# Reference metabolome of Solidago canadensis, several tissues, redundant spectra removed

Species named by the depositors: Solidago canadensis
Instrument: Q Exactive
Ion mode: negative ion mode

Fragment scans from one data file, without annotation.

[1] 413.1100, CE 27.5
Strong (>10%): m/z 267.0728	119.0495	413.1102	163.0397	113.0236	71.0127	85.0285	145.0289	59.0127	249.0620	75.0076	99.0078	87.0077	89.0234
Weak (<10%): m/z 95.0129	117.0337	72.9920	268.0758	57.0333	120.0529	115.0027

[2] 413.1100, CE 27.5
Strong (>10%): m/z 267.0728	119.0495	413.1099	163.0396	113.0236	85.0284	71.0127	249.0621	145.0289	59.0127	75.0077	99.0078	87.0077
Weak (<10%): m/z 89.0234	268.0763	72.9920	95.0129	117.0337	120.0529

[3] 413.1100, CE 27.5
Strong (>10%): m/z 267.0726	119.0494	163.0395	113.0236	413.1101	85.0284	249.0620	71.0127	145.0289	75.0077	59.0127	99.0078	87.0077	78.9579
Weak (<10%): m/z 89.0233	95.0130	96.9685	72.9920	268.0759	117.0186

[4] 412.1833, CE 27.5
Strong (>10%): m/z 61.9872
Weak (<10%): m/z 59.0126

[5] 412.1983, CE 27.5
Strong (>10%): m/z 61.9872
Weak (<10%): m/z 59.0127

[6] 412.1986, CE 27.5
Strong (>10%): m/z 61.9872

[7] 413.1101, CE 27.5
Strong (>10%): m/z 267.0728	113.0236	413.1093	78.9580	163.0396	85.0285	71.0128	119.0495	59.0127	145.0289	96.9686	75.0076
Weak (<10%): m/z 87.0078	99.0080	249.0621	191.0348	176.0114	89.0235	191.0561	72.9920	268.0760	95.0129

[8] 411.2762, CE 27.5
Strong (>10%): m/z 59.0127

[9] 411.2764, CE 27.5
Strong (>10%): m/z 59.0127

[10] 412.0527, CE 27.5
Strong (>10%): m/z 61.9871	331.0465	152.9951	78.9580	349.0567	271.0255	300.0276	151.0030
Weak (<10%): m/z 59.0126	299.0204	178.9980	381.1335	137.0234	301.0350	71.0127	191.0560

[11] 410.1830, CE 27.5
Strong (>10%): m/z 61.9872

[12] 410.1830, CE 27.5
Strong (>10%): m/z 61.9872
Weak (<10%): m/z 111.0078

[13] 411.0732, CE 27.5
Strong (>10%): m/z 121.0287

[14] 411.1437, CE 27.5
Strong (>10%): m/z 78.9580	411.1436	96.9687
Weak (<10%): m/z 59.0127	71.0128

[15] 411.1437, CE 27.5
Strong (>10%): m/z 78.9580	411.1434	96.9687	59.0127
Weak (<10%): m/z 71.0127	101.0236	89.0234

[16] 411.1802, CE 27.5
Strong (>10%): m/z 213.1497	351.2184	59.0127	191.0559
Weak (<10%): m/z 411.1789	214.1531	195.1389	183.1391	352.2217	71.0127	333.2068

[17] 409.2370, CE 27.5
Strong (>10%): m/z 152.9953	78.9579	409.2368
Weak (<10%): m/z 96.9686

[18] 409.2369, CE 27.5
Strong (>10%): m/z 152.9953	78.9580	409.2369
Weak (<10%): m/z 96.9686

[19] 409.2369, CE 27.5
Strong (>10%): m/z 152.9952	78.9579	409.2367
Weak (<10%): m/z 96.9686

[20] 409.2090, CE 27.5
Strong (>10%): m/z 59.0126	349.1875	89.0234	71.0127	101.0235	161.0450	119.0342	179.0557	113.0236
Weak (<10%): m/z 85.0285	187.1339	350.1912	73.0284

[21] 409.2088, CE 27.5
Strong (>10%): m/z 349.1874	59.0127	71.0127	101.0235	89.0234	161.0451	113.0236	85.0284	119.0342	72.9920
Weak (<10%): m/z 179.0555	73.0284	350.1902	173.0453	187.1334	247.0457	191.0555	135.0445	83.0128	143.0346

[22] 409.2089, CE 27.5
Strong (>10%): m/z 59.0126	349.1873	71.0127	89.0234	101.0235	161.0452	113.0236	85.0284
Weak (<10%): m/z 119.0340	350.1902	187.1338	73.0284

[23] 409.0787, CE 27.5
Strong (>10%): m/z 72.9920	173.0451	247.0461	135.0446	93.0336	179.0347	335.0777	161.0238	191.0557	96.9591
Weak (<10%): m/z 236.0562	59.0126	111.0443	248.0498	87.0076	133.0287	67.0177	174.0470

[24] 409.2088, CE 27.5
Strong (>10%): m/z 59.0127	349.1875	71.0127	101.0235	89.0234	161.0451	113.0236	85.0285	119.0342	179.0557	78.9579
Weak (<10%): m/z 73.0284	96.9686	233.0952	187.1339	191.0559	350.1907	263.1504	83.0128	145.0291	143.0345	148.0510

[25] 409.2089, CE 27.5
Strong (>10%): m/z 59.0126	349.1872	71.0127	89.0233	101.0235	161.0455	119.0341	179.0556
Weak (<10%): m/z 113.0236	85.0285	350.1903	71.1036

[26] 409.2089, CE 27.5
Strong (>10%): m/z 59.0126	349.1874	71.0127	89.0234	101.0235	113.0235	161.0450	119.0341
Weak (<10%): m/z 85.0283	350.1896	57.0334	179.0552	187.1336

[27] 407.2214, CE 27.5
Strong (>10%): m/z 78.9579	152.9953	171.0059
Weak (<10%): m/z 96.9687	407.2222

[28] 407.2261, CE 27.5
Strong (>10%): m/z 407.2269	86.9900	78.9580	152.9954	319.2286	171.0061	71.9665
Weak (<10%): m/z 105.0008	69.0335	320.2315	301.2181	96.9687	59.0127

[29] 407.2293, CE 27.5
Strong (>10%): m/z 59.0126

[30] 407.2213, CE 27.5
Strong (>10%): m/z 78.9579	152.9953	171.0059
Weak (<10%): m/z 59.0127	96.9685	407.2206
